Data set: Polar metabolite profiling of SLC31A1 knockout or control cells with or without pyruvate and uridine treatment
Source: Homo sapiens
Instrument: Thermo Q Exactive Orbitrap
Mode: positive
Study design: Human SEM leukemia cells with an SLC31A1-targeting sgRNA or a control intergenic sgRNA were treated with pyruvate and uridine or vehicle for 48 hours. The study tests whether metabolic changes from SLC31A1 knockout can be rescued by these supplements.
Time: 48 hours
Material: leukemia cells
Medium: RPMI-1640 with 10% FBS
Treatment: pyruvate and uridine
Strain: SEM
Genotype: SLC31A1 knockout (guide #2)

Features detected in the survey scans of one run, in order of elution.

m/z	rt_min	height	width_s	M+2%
259.021	11.70	3.4e4	9	-
491.063	11.70	3.3e4	12	-
384.076	11.72	3.1e5	18	12
164.103	11.72	3.0e5	40	-
486.108	11.72	1.4e5	14	-
208.093	11.72	7.0e4	23	-
280.066	11.72	4.3e4	11	-
215.081	11.72	4.2e4	12	-
410.101	11.72	3.6e4	29	-
514.120	11.72	3.4e4	24	-
498.109	11.72	3.3e4	29	-
210.196	11.72	3.1e4	20	-
378.102	11.72	2.9e4	17	-
532.131	11.75	6.5e4	29	-
427.107	11.75	5.6e4	54	-
370.077	11.75	3.4e4	32	-
397.096	11.75	3.3e4	14	-
475.107	11.75	3.2e4	63	-
993.702	11.77	1.8e5	23	-
547.972	11.77	1.7e5	15	-
993.301	11.77	1.6e5	31	-
523.971	11.77	5.6e4	14	-
299.039	11.77	4.3e4	26	-
994.504	11.77	3.7e4	12	-
425.093	11.77	3.3e4	15	-
152.053	11.77	3.2e4	11	-
466.012	11.80	3.1e5	17	-
152.056	11.80	2.8e5	20	-
484.975	11.80	2.8e5	18	-
502.002	11.80	2.8e5	15	-
249.108	11.80	2.4e5	6	-
356.081	11.80	2.3e5	29	-
247.093	11.80	1.2e5	8	-
506.942	11.80	9.9e4	20	-
710.502	11.80	9.2e4	34	-
993.101	11.80	6.3e4	37	-
621.188	11.80	5.2e4	34	-
522.008	11.80	4.4e4	14	-
388.086	11.80	3.8e4	20	-
317.048	11.83	1.9e5	32	-
